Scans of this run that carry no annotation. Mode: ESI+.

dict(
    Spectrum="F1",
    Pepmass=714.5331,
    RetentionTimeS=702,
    ions={146.9775: 5, 184.0725: 100, 446.8939: 5, 712.5280: 8, 714.5300: 15}
)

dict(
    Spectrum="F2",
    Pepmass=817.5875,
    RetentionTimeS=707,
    ions={124.9994: 5, 146.9813: 11, 184.0721: 100, 185.0752: 16, 186.0748: 8, 337.2670: 9, 338.2756: 4, 361.2632: 5, 362.2758: 5, 481.2287: 6, 629.5524: 9, 630.5457: 9, 631.5441: 4, 633.4992: 7, 634.5156: 5, 649.5040: 6, 761.5646: 5, 806.5529: 4, 810.6005: 10, 811.5999: 5, 813.6153: 13, 814.6059: 8, 815.5660: 6, 815.6973: 8, 817.5907: 15}
)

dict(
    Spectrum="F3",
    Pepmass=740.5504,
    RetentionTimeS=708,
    ions={146.9825: 4, 184.0720: 100, 185.0764: 14, 186.0754: 8, 603.5317: 5, 736.5712: 20, 737.5751: 15, 738.5894: 7, 740.5507: 6}
)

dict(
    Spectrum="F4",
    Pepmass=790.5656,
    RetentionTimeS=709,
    ions={125.0005: 6, 146.9821: 21, 159.1198: 4, 184.0718: 100, 185.0735: 10, 200.9427: 6, 337.2699: 5, 433.2306: 5, 551.4978: 4, 604.5319: 7, 605.5366: 5, 607.5020: 6, 649.5150: 5, 731.5030: 5, 734.5682: 18, 756.5463: 23, 757.5347: 11, 757.5657: 14, 766.5613: 4, 786.5902: 4, 788.5311: 7, 790.5667: 22}
)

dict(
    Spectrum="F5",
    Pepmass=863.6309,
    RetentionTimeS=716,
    ions={146.9792: 8, 184.0724: 34, 185.0754: 10, 252.2656: 15, 253.2681: 6, 256.2625: 5, 264.2671: 100, 265.2712: 29, 282.2746: 19, 283.2815: 9, 387.2780: 6, 502.4941: 13, 520.5060: 50, 521.5058: 11, 522.5167: 7, 538.5148: 27, 539.5256: 8, 540.5226: 6, 599.4951: 7, 649.5147: 7, 697.4686: 5, 844.6123: 31, 845.6143: 24, 846.6109: 7, 863.6303: 5}
)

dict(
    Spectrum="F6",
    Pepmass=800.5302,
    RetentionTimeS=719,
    ions={124.9966: 5, 146.9805: 6, 184.0728: 100, 185.0741: 9, 617.4506: 6, 756.5322: 5, 760.5722: 6, 761.5876: 6, 782.5657: 15, 796.5779: 5, 797.5093: 6, 797.5634: 8, 798.5615: 8, 798.5954: 8, 800.5208: 9}
)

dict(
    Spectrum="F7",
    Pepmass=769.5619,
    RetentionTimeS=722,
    ions={146.9804: 14, 184.0725: 100, 185.0754: 7, 573.4758: 5, 577.5157: 6, 599.5050: 10, 600.5037: 5, 723.4838: 9, 756.5507: 22, 757.5591: 10, 760.5788: 28, 761.5928: 6, 766.5627: 4}
)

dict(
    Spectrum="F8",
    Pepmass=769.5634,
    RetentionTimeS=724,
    ions={146.9813: 11, 184.0732: 100, 185.0761: 6, 599.5053: 9, 629.5518: 5, 697.4794: 4, 723.4968: 7, 756.5510: 17, 757.5599: 8, 760.5883: 16, 761.5836: 6}
)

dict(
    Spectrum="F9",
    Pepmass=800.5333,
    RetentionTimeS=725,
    ions={124.9977: 9, 146.9813: 20, 184.0723: 100, 185.0766: 11, 186.0717: 5, 577.5253: 5, 617.4440: 7, 649.5082: 6, 756.5490: 15, 757.5560: 8, 760.5699: 8, 782.5661: 20, 783.5604: 11, 784.5602: 6, 796.5262: 6, 797.5353: 5, 798.5425: 8, 798.6091: 11, 800.5314: 9}
)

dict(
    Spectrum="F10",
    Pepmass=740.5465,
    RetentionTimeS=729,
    ions={124.9998: 10, 146.9821: 6, 184.0726: 100, 185.0743: 20, 186.0793: 16, 311.2566: 5, 597.4911: 16, 598.4920: 5, 736.5745: 41, 737.5785: 15, 738.5123: 8, 738.5764: 8}
)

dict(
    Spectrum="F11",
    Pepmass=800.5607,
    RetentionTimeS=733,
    ions={125.0063: 7, 146.9816: 23, 184.0726: 100, 185.0700: 7, 338.2701: 7, 341.3037: 5, 599.4974: 5, 757.5459: 6, 760.5984: 9, 782.5758: 7, 783.5788: 8, 796.5187: 5, 797.6098: 8, 798.5997: 7}
)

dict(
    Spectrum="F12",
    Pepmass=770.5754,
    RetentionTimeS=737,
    ions={146.9808: 30, 184.0720: 100, 185.0760: 7, 339.2860: 4, 577.5224: 9, 599.4968: 5, 629.5471: 7, 630.5520: 5, 734.5693: 5, 756.5405: 15, 757.5518: 7, 760.5811: 25, 761.5793: 8, 768.4822: 4, 768.5848: 12}
)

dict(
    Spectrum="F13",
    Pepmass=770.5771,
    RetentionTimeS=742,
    ions={146.9809: 15, 184.0723: 100, 185.0739: 6, 551.5035: 5, 577.5131: 6, 599.4987: 5, 600.5027: 4, 629.5507: 6, 754.5488: 5, 756.5472: 12, 757.5537: 7, 758.5460: 5, 760.5814: 21, 761.5886: 16, 768.5844: 8}
)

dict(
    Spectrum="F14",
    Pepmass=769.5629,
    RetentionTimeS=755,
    ions={146.9838: 15, 184.0726: 100, 185.0753: 7, 195.0011: 8, 574.4916: 4, 576.5082: 9, 577.5181: 6, 599.4978: 6, 600.5118: 4, 629.5509: 7, 697.4951: 5, 723.4971: 6, 724.5001: 4, 726.5018: 5, 734.5644: 5, 756.5497: 16, 757.5587: 6, 760.5843: 13, 761.5895: 8}
)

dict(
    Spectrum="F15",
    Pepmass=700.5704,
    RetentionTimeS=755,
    ions={146.9816: 5, 184.0728: 100, 264.2653: 20, 339.2871: 9, 520.5037: 4, 682.5609: 12, 683.5574: 5}
)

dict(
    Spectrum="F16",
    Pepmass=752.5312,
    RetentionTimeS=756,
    ions={124.9996: 4, 146.9810: 26, 184.0727: 100, 185.0766: 11, 439.2216: 4, 521.4587: 6, 573.4783: 7, 577.5067: 5, 697.4905: 6, 726.5013: 6, 750.5087: 6, 750.5278: 6}
)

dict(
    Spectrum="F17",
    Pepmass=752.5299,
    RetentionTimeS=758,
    ions={146.9809: 22, 149.1365: 8, 184.0726: 100, 185.0728: 11, 239.2339: 7, 339.2890: 9, 361.2659: 6, 392.2973: 6, 551.5034: 8, 613.5408: 10, 697.4905: 8, 726.4992: 17, 750.5567: 7}
)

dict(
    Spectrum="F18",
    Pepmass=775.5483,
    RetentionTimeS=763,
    ions={124.9975: 6, 146.9815: 13, 184.0713: 100, 339.2889: 22, 593.4600: 5, 601.5090: 5, 756.5374: 6, 757.5745: 6, 760.5786: 15, 761.5894: 11, 762.5836: 5, 771.5021: 10, 772.5338: 6}
)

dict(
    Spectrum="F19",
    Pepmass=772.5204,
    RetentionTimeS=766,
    ions={125.0001: 5, 146.9806: 25, 184.0718: 100, 185.0727: 5, 195.0007: 9, 313.2686: 5, 339.2870: 24, 340.2880: 7, 433.2281: 8, 433.2670: 4, 459.2516: 6, 599.4815: 8, 600.4994: 4, 629.5389: 4, 630.5448: 5, 734.5687: 6, 756.5516: 18, 757.5561: 9, 760.5801: 23, 761.5814: 19, 763.5746: 6, 768.5777: 5, 770.5068: 9, 770.5876: 13, 772.5300: 14}
)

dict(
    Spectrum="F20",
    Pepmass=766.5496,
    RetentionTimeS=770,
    ions={109.1031: 5, 124.9984: 6, 146.9817: 18, 184.0715: 100, 185.0755: 44, 186.0754: 10, 195.0013: 5, 311.2600: 5, 313.2728: 9, 339.2853: 32, 340.2890: 10, 547.4566: 5, 551.4882: 5, 575.4991: 17, 577.5094: 8, 623.4998: 30, 624.5023: 15, 625.5109: 8, 726.5063: 6, 727.5074: 6, 752.5100: 9, 756.5524: 20, 757.5523: 7, 761.5963: 5, 762.5887: 34, 763.5930: 32, 764.5158: 11, 764.5968: 8}
)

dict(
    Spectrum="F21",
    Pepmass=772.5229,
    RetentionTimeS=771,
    ions={125.0005: 8, 146.9811: 27, 164.9908: 7, 184.0716: 100, 185.0751: 7, 226.9456: 8, 313.2699: 7, 339.2863: 12, 433.2305: 4, 573.4980: 4, 577.5172: 7, 578.5281: 4, 600.4820: 5, 629.5493: 4, 630.5557: 6, 756.5500: 18, 757.5425: 12, 760.5866: 22, 761.5876: 9, 770.5074: 9, 770.6010: 8, 772.5192: 8}
)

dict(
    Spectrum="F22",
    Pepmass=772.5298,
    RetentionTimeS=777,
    ions={124.9991: 8, 146.9801: 25, 184.0715: 100, 185.0770: 8, 226.9475: 6, 339.2860: 11, 551.4902: 8, 577.5123: 6, 599.4974: 7, 600.5080: 5, 724.4736: 5, 756.5481: 17, 757.5521: 8, 760.5822: 30, 761.5901: 17, 762.5923: 8, 770.4923: 6, 770.5991: 9, 772.5186: 14}
)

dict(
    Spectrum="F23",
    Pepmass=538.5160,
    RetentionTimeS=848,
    ions={200.9507: 25, 237.2410: 8, 252.2635: 22, 253.2686: 6, 256.2605: 5, 264.2666: 100, 265.2699: 39, 282.2723: 14, 283.2822: 13, 336.9255: 16, 404.9109: 7, 490.4923: 9, 502.4953: 10, 503.4886: 7, 520.5066: 83, 521.5072: 48, 522.5015: 8}
)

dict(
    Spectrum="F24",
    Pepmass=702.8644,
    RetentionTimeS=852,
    ions={124.9978: 7, 158.9637: 26, 184.0729: 100, 185.0738: 5, 226.9506: 54, 227.9523: 8, 294.9398: 5, 362.9254: 27, 430.9139: 27, 498.9019: 24, 566.8854: 16}
)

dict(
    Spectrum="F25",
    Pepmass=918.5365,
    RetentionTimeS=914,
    ions={146.9801: 100, 599.5035: 41, 782.5693: 62}
)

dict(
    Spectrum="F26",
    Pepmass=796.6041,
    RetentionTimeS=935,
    ions={146.9803: 13, 184.0726: 100, 542.4852: 7, 725.5514: 19, 726.5469: 7, 760.6088: 7, 782.5651: 17, 783.5691: 11, 794.4935: 14, 794.5636: 30, 794.6041: 28}
)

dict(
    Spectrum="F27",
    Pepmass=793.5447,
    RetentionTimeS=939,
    ions={146.9818: 7, 184.0732: 100, 185.0739: 9, 339.2920: 5, 542.4848: 5, 625.5176: 5, 666.4769: 10, 725.5547: 14, 726.5618: 7, 727.5457: 7, 734.5687: 7, 778.5175: 5, 782.5636: 9, 786.5878: 5, 789.6016: 8, 790.5632: 8, 791.5622: 6, 793.5363: 17}
)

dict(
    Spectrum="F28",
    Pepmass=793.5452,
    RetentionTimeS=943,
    ions={146.9812: 15, 184.0720: 100, 185.0758: 20, 542.4866: 12, 577.5133: 5, 603.5596: 6, 651.5392: 8, 652.5276: 5, 655.5675: 6, 666.4781: 9, 667.4680: 7, 725.5609: 17, 726.5659: 15, 732.5295: 4, 760.5792: 7, 778.5269: 6, 779.5399: 8, 782.5659: 12, 783.5756: 9, 784.5736: 5, 786.6012: 5, 789.6072: 4, 790.5846: 15, 791.5694: 9, 793.5386: 16}
)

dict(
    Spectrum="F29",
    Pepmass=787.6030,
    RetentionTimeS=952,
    ions={184.0730: 100, 185.0762: 8, 783.5726: 4, 784.5739: 5, 787.6015: 15}
)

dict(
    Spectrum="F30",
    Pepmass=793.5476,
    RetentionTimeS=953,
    ions={124.9988: 5, 146.9812: 7, 184.0722: 100, 185.0740: 6, 542.4856: 9, 621.4874: 5, 625.5257: 4, 626.5089: 5, 666.4777: 8, 667.4811: 4, 725.5549: 11, 726.5607: 6, 760.5807: 5, 778.5360: 5, 782.5704: 7, 789.6041: 4, 790.5824: 5, 791.5640: 10}
)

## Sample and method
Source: Homo sapiens
Acquired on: maXis
Extract: ethyl acetate:methanol:water 2:2:1
Material: lung tissue
Clinical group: cystic fibrosis
Study: Cystic Fibrosis Human lung tissue
Accession: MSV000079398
